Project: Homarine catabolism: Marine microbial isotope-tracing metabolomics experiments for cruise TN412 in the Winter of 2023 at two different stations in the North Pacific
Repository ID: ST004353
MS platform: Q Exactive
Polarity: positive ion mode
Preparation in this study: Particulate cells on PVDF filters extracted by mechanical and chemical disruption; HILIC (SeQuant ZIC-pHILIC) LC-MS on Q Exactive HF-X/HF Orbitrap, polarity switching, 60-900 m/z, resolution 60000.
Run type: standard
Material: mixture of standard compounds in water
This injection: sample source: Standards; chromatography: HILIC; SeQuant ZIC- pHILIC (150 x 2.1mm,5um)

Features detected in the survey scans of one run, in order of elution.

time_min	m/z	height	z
7.84	136.087	2.1e5	-
7.84	154.098	2.1e5	-
7.84	117.066	1.8e5	-
7.84	99.067	1.6e5	-
7.84	149.082	1.5e5	-
7.84	155.093	1.5e5	-
7.84	164.093	1.4e5	-
7.84	152.082	1.4e5	-
7.84	165.114	1.2e5	-
7.84	138.066	1.1e5	-
7.84	130.098	1.1e5	-
7.84	108.056	9.9e4	-
7.84	154.072	9.8e4	-
7.84	153.077	9.7e4	-
7.84	127.087	8.6e4	-
7.84	100.051	8.0e4	-
7.84	131.082	7.6e4	-
7.84	234.135	6.4e4	-
7.84	157.097	6.1e4	-
7.84	141.114	5.2e4	-
7.84	195.123	4.6e4	-
7.84	172.109	4.2e4	-
7.84	88.051	4.0e4	-
7.84	244.118	3.6e4	-
7.84	91.051	3.2e4	-
7.84	231.134	2.8e4	-
7.84	117.103	2.4e4	-
7.85	84.056	2.1e5	-
7.85	179.093	1.8e5	-
7.85	102.067	1.8e5	-
7.85	208.119	1.5e5	-
7.85	113.071	1.4e5	-
7.85	85.077	1.4e5	-
7.85	100.040	1.3e5	-
7.85	193.108	1.3e5	-
7.85	167.093	1.3e5	-
7.85	194.104	1.2e5	-
7.85	166.098	1.2e5	-
7.85	163.098	1.2e5	-
7.85	156.077	1.2e5	-
7.85	170.092	1.1e5	-
7.85	128.082	1.1e5	-
7.85	165.077	1.1e5	-
7.85	175.098	1.1e5	-
7.85	87.092	1.0e5	-
7.85	114.067	1.0e5	-
7.85	89.071	9.7e4	-
7.85	202.109	9.6e4	-
7.85	176.093	9.5e4	-
7.85	195.088	9.5e4	-
7.85	111.092	8.8e4	-
7.85	139.098	7.9e4	-
7.85	115.087	7.4e4	-
7.85	145.097	7.3e4	-
7.85	141.066	7.3e4	-
7.85	142.061	7.1e4	-
7.85	129.066	6.3e4	-
7.85	182.104	5.5e4	-
7.85	111.067	5.1e4	-
7.85	144.077	5.1e4	-
7.85	143.082	5.0e4	-
7.85	159.077	3.7e4	-
7.85	127.050	3.5e4	-
7.85	257.267	3.2e4	-
7.85	72.045	3.0e4	-
7.85	196.108	2.9e4	-
7.87	233.113	4.8e4	-
7.87	158.081	4.0e4	-
7.87	340.348	3.6e4	-
7.89	98.985	3.5e4	-
7.90	78.034	8.3e4	-
7.90	97.048	5.0e4	-
7.90	217.107	4.4e4	-
7.90	109.102	3.4e4	-
7.90	270.148	2.9e4	-
7.92	116.071	4.7e4	-
7.92	160.097	3.4e4	-
7.92	123.100	3.2e4	-
7.92	199.181	3.0e4	-
7.93	338.056	4.4e4	-
7.93	149.117	3.9e4	-
7.95	96.081	7.9e4	-
7.95	82.538	6.6e4	-
7.95	275.091	5.0e4	-
7.95	82.066	4.2e4	-
7.95	230.248	3.9e4	-
7.95	405.200	2.7e4	-
7.96	186.944	7.5e4	-
7.96	338.082	5.2e4	-
7.96	150.027	4.2e4	-
7.96	166.975	3.8e4	-
7.96	222.112	3.7e4	-
7.96	256.059	3.5e4	-
7.98	120.972	6.0e4	-
7.98	341.104	4.7e4	-
7.99	259.148	4.0e4	-
8.01	105.074	1.4e5	-
8.01	219.047	5.0e4	-
8.02	312.041	1.5e5	-
8.02	204.123	1.4e5	-
8.02	213.094	6.6e4	-
8.02	77.039	4.2e4	-
8.04	117.754	1.1e5	-
8.04	235.165	7.1e4	-
8.05	118.420	9.3e4	-
8.05	216.096	6.4e4	-
8.07	85.077	1.5e5	-
8.07	110.097	6.8e4	-
8.07	102.055	5.8e4	-
8.07	94.546	5.3e4	-
8.07	111.805	4.3e4	-
8.08	130.159	8.7e4	-
8.08	382.058	8.3e4	-
8.08	236.113	5.9e4	-
8.08	401.129	4.5e4	-
8.10	105.045	4.8e4	-
8.10	329.280	4.8e4	-
8.10	177.143	2.9e4	-
8.11	464.082	5.7e4	-
8.11	117.991	5.1e4	-
8.11	227.194	4.8e4	-
8.11	166.050	4.7e4	-
8.13	318.950	1.2e5	-
8.14	379.147	7.4e4	-
8.14	206.103	7.0e4	-
8.14	145.047	7.0e4	-
8.14	141.114	4.7e4	-
8.16	231.028	6.0e4	-
8.17	315.158	7.4e4	-
8.17	98.985	3.7e4	-
8.17	198.185	2.7e4	-
8.19	535.201	1.4e5	-
8.19	153.041	1.2e5	-
8.19	326.157	1.2e5	-
8.19	609.211	8.6e4	-
8.19	293.015	5.8e4	-
8.19	332.074	5.7e4	-
8.19	223.025	3.6e4	-
8.19	172.097	3.6e4	-
8.19	199.180	3.5e4	-
8.20	113.110	1.6e5	-
8.20	235.081	1.3e5	-
8.20	269.101	9.4e4	-
8.20	479.192	8.0e4	-
8.20	210.058	6.4e4	-
8.22	110.035	1.7e5	-
8.22	267.093	5.3e4	-
8.22	401.130	5.1e4	-
8.22	215.088	4.2e4	-
8.22	91.042	4.0e4	-
8.23	82.014	1.4e5	-
8.23	126.055	6.1e4	-
8.23	217.089	4.5e4	-
8.23	412.131	4.0e4	-
8.23	227.088	3.9e4	-
8.23	222.113	3.6e4	-
8.23	151.571	2.8e4	-
8.25	172.116	2.3e5	-
8.25	501.174	1.9e5	-
8.25	231.098	1.7e5	-
8.25	186.061	1.6e5	-
8.25	174.039	1.5e5	-
8.25	185.027	1.2e5	-
8.25	558.186	1.1e5	-
8.25	312.068	1.1e5	-
8.25	331.113	8.2e4	-
8.25	159.028	5.5e4	-
8.25	230.248	4.7e4	-
8.25	216.067	3.3e4	-
8.25	125.043	3.2e4	-
8.25	372.127	3.0e4	-
8.25	152.545	2.7e4	-
8.26	145.047	1.3e5	-
8.26	73.065	4.3e4	-
8.26	340.180	4.2e4	-
8.26	248.170	4.2e4	-
8.26	259.148	4.1e4	-
8.26	256.059	3.0e4	-
8.28	207.009	5.4e4	-
8.28	88.051	3.6e4	-
8.28	164.136	2.9e4	-
8.28	353.175	2.7e4	-
8.29	171.138	3.1e4	-
8.31	213.123	2.7e4	-
8.33	144.066	1.5e5	-
8.33	397.182	1.5e5	1
8.33	236.073	9.8e4	-
8.33	168.066	6.4e4	-
8.34	339.176	2.5e5	-
8.34	97.077	2.4e5	-
8.34	117.066	2.1e5	-
8.34	113.071	1.9e5	-
8.34	122.072	1.9e5	-
8.34	85.077	1.5e5	-
8.34	87.092	1.4e5	-
8.34	352.172	1.3e5	-
8.34	89.072	1.3e5	-
8.34	166.098	1.2e5	-
8.34	138.066	1.0e5	-
8.34	128.082	9.5e4	-
